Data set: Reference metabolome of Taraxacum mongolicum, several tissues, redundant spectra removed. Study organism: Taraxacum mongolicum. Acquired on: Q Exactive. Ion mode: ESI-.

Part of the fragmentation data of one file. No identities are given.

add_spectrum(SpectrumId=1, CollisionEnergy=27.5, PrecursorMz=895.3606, masses=[71.013, 73.028, 101.023, 109.028, 165.091, 205.123, 217.123, 247.134, 261.113, 265.144], heights=[81, 97, 71, 44, 95, 80, 52, 78, 100, 75])

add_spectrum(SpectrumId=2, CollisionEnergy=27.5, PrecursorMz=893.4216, masses=[79.956, 96.959, 795.453], heights=[3, 100, 1])

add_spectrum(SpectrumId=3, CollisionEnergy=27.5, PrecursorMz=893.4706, masses=[71.012, 79.956, 80.964, 94.980, 148.990, 164.985, 225.007, 299.044, 577.268, 578.272], heights=[5, 5, 40, 10, 4, 8, 12, 10, 100, 11])

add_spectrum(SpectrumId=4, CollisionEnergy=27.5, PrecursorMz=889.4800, masses=[71.013, 89.023, 101.023, 113.023, 125.023, 171.102, 277.217, 379.124, 397.135, 415.144], heights=[17, 14, 13, 8, 6, 100, 67, 13, 45, 8])

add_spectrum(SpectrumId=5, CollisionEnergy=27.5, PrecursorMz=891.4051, masses=[79.956, 96.959, 793.435], heights=[3, 100, 2])

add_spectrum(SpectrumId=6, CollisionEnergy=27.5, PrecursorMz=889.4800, masses=[71.013, 89.023, 101.023, 113.023, 125.023, 171.102, 277.217, 379.125, 397.135, 415.146], heights=[16, 13, 14, 8, 7, 100, 56, 14, 40, 7])

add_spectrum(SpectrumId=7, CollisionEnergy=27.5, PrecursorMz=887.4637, masses=[71.012, 75.007, 85.028, 89.023, 101.023, 113.023, 185.118, 277.217, 397.134, 887.464], heights=[16, 4, 5, 11, 11, 5, 69, 27, 8, 100])

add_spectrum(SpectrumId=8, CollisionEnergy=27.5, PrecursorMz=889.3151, masses=[71.012, 73.028, 101.023, 122.060, 134.060, 213.103, 285.124, 813.299, 814.301, 845.323], heights=[14, 10, 9, 8, 21, 17, 19, 100, 20, 15])

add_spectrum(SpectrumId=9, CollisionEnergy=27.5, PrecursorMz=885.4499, masses=[71.013, 75.007, 85.028, 88.987, 99.008, 101.023, 103.919, 148.909, 795.452, 796.455], heights=[4, 2, 2, 100, 2, 3, 2, 2, 26, 3])

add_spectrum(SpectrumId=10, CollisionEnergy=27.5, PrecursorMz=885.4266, masses=[133.028, 171.102, 175.039, 193.050, 211.133, 217.123, 229.144, 261.113, 327.217, 328.220], heights=[4, 10, 9, 6, 15, 11, 12, 25, 100, 7])

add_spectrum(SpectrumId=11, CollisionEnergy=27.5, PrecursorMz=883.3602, masses=[71.012, 73.028, 96.959, 101.023, 111.044, 213.128, 217.123, 261.113, 275.129, 303.124], heights=[18, 21, 14, 16, 20, 12, 47, 100, 45, 86])

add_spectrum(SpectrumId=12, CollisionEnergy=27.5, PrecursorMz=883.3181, masses=[71.013, 73.028, 101.023, 111.044, 113.023, 217.123, 261.113, 263.092, 425.145, 459.145], heights=[18, 10, 15, 13, 10, 44, 100, 21, 9, 11])

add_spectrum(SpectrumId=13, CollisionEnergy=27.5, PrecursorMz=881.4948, masses=[78.958, 96.968, 150.979, 152.995, 153.998, 171.006, 279.233, 433.236, 434.238, 447.252], heights=[51, 6, 2, 100, 1, 4, 18, 37, 3, 7])

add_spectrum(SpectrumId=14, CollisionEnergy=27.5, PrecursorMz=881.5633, masses=[137.096, 157.086, 171.102, 185.118, 197.118, 213.149, 291.197, 309.172, 309.207, 310.211], heights=[9, 6, 35, 10, 12, 11, 19, 8, 100, 8])

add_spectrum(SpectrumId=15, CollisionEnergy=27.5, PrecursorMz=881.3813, masses=[71.013, 73.028, 83.013, 89.023, 96.959, 101.023, 113.023, 149.045, 161.045, 263.129], heights=[62, 100, 24, 11, 23, 70, 23, 15, 24, 76])

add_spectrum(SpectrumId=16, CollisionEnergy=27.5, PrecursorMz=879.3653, masses=[71.012, 73.028, 83.013, 89.023, 101.023, 113.023, 149.045, 161.045, 217.123, 261.113], heights=[72, 100, 29, 15, 82, 28, 15, 31, 20, 44])

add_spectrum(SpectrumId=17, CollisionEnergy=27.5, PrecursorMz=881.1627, masses=[79.956, 80.964, 96.959, 171.081, 198.068, 213.091, 257.082, 337.039, 456.988, 457.990], heights=[2, 3, 100, 5, 2, 2, 3, 17, 33, 2])

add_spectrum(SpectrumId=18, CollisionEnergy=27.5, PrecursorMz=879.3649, masses=[71.012, 73.028, 85.028, 89.023, 101.023, 113.023, 149.045, 161.045, 217.123, 261.113], heights=[91, 76, 37, 28, 100, 85, 23, 42, 40, 81])

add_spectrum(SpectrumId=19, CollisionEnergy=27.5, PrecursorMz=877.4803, masses=[69.033, 71.013, 89.023, 101.023, 113.023, 161.096, 179.107, 197.118, 255.233, 877.480], heights=[7, 17, 11, 9, 5, 4, 6, 38, 48, 100])

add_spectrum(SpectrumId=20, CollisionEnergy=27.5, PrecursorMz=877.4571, masses=[71.013, 75.007, 85.028, 89.023, 99.008, 101.023, 113.023, 795.453, 817.435, 818.438], heights=[56, 24, 24, 20, 22, 23, 23, 96, 100, 21])

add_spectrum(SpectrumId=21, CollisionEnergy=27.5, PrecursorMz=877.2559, masses=[107.049, 131.049, 133.028, 147.044, 151.039, 165.055, 175.039, 193.050, 217.050, 223.060], heights=[13, 11, 20, 12, 36, 17, 100, 19, 14, 13])

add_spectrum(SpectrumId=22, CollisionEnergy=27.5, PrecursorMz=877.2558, masses=[106.041, 107.049, 125.023, 133.028, 151.039, 175.039, 193.050, 197.060, 277.071, 393.098], heights=[4, 25, 5, 5, 100, 9, 4, 4, 10, 8])

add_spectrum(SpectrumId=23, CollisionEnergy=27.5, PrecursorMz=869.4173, masses=[69.033, 71.013, 85.028, 95.049, 97.028, 109.065, 375.289, 403.285, 577.373, 621.364], heights=[70, 37, 38, 13, 21, 14, 17, 42, 17, 100])

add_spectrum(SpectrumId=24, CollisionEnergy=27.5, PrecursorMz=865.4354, masses=[70.962, 71.013, 89.023, 101.023, 171.102, 209.117, 277.217, 379.124, 397.135, 865.434], heights=[22, 25, 19, 19, 100, 32, 54, 20, 61, 36])

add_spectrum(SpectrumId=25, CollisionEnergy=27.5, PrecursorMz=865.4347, masses=[71.012, 89.023, 101.023, 171.101, 209.117, 277.216, 379.122, 397.134, 398.139, 865.433], heights=[32, 24, 20, 82, 49, 98, 36, 100, 20, 30])

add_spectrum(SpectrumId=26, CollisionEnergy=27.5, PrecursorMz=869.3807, masses=[71.012, 73.028, 85.028, 89.023, 101.023, 113.023, 201.128, 245.118, 375.202, 449.181], heights=[34, 11, 11, 17, 21, 12, 15, 36, 100, 16])

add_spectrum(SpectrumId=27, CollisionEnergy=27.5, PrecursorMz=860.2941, masses=[79.956, 96.959, 339.054], heights=[1, 100, 3])

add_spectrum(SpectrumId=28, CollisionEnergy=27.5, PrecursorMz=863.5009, masses=[71.013, 89.023, 101.023, 141.016, 209.118, 227.128, 255.233, 379.125, 397.135, 415.146], heights=[17, 14, 12, 20, 100, 14, 56, 8, 38, 9])

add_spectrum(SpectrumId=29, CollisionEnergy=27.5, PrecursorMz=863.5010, masses=[71.013, 89.023, 101.023, 113.023, 209.118, 227.128, 255.233, 379.125, 397.135, 415.144], heights=[13, 15, 11, 7, 100, 10, 56, 7, 38, 8])

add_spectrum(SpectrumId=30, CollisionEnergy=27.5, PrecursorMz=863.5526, masses=[113.023, 165.128, 183.138, 195.138, 213.149, 247.206, 273.186, 291.196, 292.200, 409.295], heights=[1, 15, 1, 2, 9, 8, 6, 100, 7, 10])

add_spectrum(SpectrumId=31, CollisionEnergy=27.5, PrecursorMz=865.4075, masses=[71.013, 73.028, 85.028, 89.023, 101.023, 113.023, 229.144, 369.191, 387.202, 429.213], heights=[71, 27, 27, 32, 53, 33, 90, 33, 66, 100])

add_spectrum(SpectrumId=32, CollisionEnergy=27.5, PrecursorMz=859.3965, masses=[71.013, 73.028, 85.028, 89.023, 101.023, 113.023, 138.019, 369.192, 387.202, 429.212], heights=[79, 22, 27, 28, 53, 30, 27, 36, 91, 100])

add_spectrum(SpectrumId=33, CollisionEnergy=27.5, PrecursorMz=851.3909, masses=[59.012, 71.012, 73.028, 83.013, 89.023, 101.023, 113.023, 149.044, 161.045, 503.249], heights=[100, 27, 27, 10, 11, 31, 12, 9, 14, 20])

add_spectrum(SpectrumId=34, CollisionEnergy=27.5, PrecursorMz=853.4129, masses=[71.013, 75.007, 85.028, 89.023, 95.012, 99.007, 101.023, 113.023, 795.449, 853.411], heights=[32, 19, 21, 14, 7, 19, 17, 16, 17, 100])

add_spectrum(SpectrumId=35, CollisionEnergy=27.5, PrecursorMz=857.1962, masses=[79.956, 87.007, 96.959, 173.096, 341.070, 342.073], heights=[5, 11, 100, 4, 34, 3])

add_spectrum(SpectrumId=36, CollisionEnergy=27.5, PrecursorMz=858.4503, masses=[61.987, 71.012, 75.007, 85.028, 89.023, 99.007, 101.023, 113.023, 795.453, 796.456], heights=[57, 19, 11, 11, 10, 12, 12, 8, 100, 16])

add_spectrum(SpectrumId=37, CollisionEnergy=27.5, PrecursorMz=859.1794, masses=[96.959, 173.096, 201.092, 241.002, 245.082, 247.097, 355.049, 356.052, 503.123, 779.222], heights=[82, 33, 8, 43, 10, 18, 100, 7, 29, 11])

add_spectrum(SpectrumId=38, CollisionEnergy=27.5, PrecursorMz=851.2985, masses=[59.013, 73.028, 103.002, 153.091, 171.080, 213.092, 231.102, 275.093, 293.103, 335.113], heights=[100, 11, 20, 12, 13, 34, 32, 33, 32, 35])

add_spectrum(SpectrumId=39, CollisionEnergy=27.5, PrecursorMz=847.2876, masses=[59.013, 71.013, 165.018, 179.034, 180.042, 195.066, 225.076, 373.150, 551.213, 599.234], heights=[19, 21, 92, 25, 53, 55, 28, 25, 83, 100])

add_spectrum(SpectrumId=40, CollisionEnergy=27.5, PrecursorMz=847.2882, masses=[59.012, 101.023, 165.019, 179.034, 180.042, 195.066, 225.077, 373.151, 551.214, 599.234], heights=[21, 20, 100, 27, 63, 69, 29, 24, 83, 100])

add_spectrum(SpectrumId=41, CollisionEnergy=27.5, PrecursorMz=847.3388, masses=[59.012, 71.013, 111.044, 173.133, 175.076, 217.123, 261.113, 363.144, 423.166, 585.218], heights=[11, 11, 22, 14, 7, 84, 100, 5, 71, 19])

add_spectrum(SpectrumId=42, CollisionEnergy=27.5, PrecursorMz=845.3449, masses=[59.013, 89.023, 151.039, 153.055, 181.050, 182.053, 196.073, 197.077, 211.097, 212.100], heights=[3, 2, 2, 3, 63, 2, 63, 3, 100, 4])

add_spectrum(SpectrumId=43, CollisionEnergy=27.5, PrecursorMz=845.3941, masses=[59.012, 71.013, 72.992, 85.028, 95.013, 96.959, 99.008, 101.023, 113.023, 845.394], heights=[10, 15, 5, 9, 5, 21, 9, 4, 6, 100])

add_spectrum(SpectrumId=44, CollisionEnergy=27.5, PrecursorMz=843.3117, masses=[79.956, 96.959, 339.054], heights=[2, 100, 11])

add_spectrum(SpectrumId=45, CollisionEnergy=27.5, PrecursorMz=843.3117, masses=[79.956, 96.959, 339.054], heights=[2, 100, 11])

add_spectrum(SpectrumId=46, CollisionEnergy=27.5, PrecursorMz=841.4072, masses=[59.012, 71.013, 85.028, 101.023, 113.023, 633.385, 651.396, 669.407, 693.407, 711.416], heights=[100, 30, 17, 17, 20, 31, 62, 17, 18, 28])

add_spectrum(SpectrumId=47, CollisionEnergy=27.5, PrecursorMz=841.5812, masses=[183.138, 195.138, 213.149, 214.152, 235.131, 267.121, 279.122, 409.296, 410.299, 841.581], heights=[21, 29, 100, 4, 4, 4, 4, 59, 5, 10])

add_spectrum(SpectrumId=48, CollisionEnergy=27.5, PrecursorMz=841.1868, masses=[78.958, 79.956, 96.959], heights=[2, 3, 100])

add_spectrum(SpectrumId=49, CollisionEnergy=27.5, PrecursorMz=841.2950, masses=[79.956, 96.959, 339.054], heights=[2, 100, 3])

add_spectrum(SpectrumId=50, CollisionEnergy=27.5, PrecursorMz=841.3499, masses=[59.012, 71.012, 73.028, 96.959, 101.023, 113.023, 161.045, 217.123, 261.113, 373.186], heights=[100, 14, 9, 6, 13, 5, 5, 9, 19, 7])

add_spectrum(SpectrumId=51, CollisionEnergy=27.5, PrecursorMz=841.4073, masses=[59.012, 71.013, 85.028, 96.959, 101.023, 113.023, 633.385, 651.395, 693.406, 711.417], heights=[100, 36, 20, 26, 21, 26, 35, 62, 19, 30])

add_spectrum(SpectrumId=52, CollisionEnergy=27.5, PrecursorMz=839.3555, masses=[59.013, 71.012, 73.028, 85.028, 89.023, 101.023, 113.023, 235.118, 277.130, 517.229], heights=[100, 12, 5, 7, 6, 12, 5, 19, 10, 15])

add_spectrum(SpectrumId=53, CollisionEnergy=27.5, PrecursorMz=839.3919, masses=[59.013, 71.013, 85.028, 101.023, 113.023, 631.370, 649.381, 667.389, 691.391, 709.403], heights=[100, 39, 19, 28, 30, 34, 79, 24, 18, 31])

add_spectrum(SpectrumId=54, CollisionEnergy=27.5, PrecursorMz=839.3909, masses=[59.013, 71.013, 73.028, 85.028, 101.023, 113.023, 631.369, 649.381, 691.390, 709.401], heights=[100, 66, 22, 26, 37, 35, 35, 55, 19, 30])

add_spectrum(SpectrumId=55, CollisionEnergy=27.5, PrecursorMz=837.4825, masses=[80.964, 94.980, 111.998, 239.891, 286.193, 494.373, 561.254, 770.641, 780.422, 837.481], heights=[84, 27, 31, 30, 30, 26, 25, 33, 39, 100])

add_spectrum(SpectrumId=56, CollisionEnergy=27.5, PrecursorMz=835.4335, masses=[59.012, 101.060, 103.013, 115.075, 116.928, 277.217, 279.232, 406.029, 509.224, 593.287], heights=[100, 19, 2, 5, 2, 5, 5, 2, 3, 2])

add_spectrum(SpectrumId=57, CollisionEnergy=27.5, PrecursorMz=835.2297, masses=[88.987, 107.049, 133.028, 151.039, 165.055, 175.039, 193.050, 223.060, 253.071, 313.092], heights=[57, 15, 26, 37, 32, 100, 42, 33, 53, 23])

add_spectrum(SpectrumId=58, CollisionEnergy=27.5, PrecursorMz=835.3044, masses=[215.118, 257.129, 267.114, 279.077, 293.093, 295.109, 741.278, 759.288, 760.288, 835.301], heights=[17, 36, 36, 17, 43, 48, 33, 100, 16, 23])

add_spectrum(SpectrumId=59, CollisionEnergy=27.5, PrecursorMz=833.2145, masses=[60.992, 88.987, 96.959, 133.028, 151.039, 165.055, 175.039, 193.050, 223.061, 253.072], heights=[19, 100, 2, 1, 1, 1, 4, 1, 1, 2])

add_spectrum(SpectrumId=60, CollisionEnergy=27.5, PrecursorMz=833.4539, masses=[59.013, 149.060, 150.068, 163.075, 164.083, 179.107, 448.319, 463.343, 509.348, 833.453], heights=[8, 9, 61, 20, 8, 16, 11, 13, 34, 100])
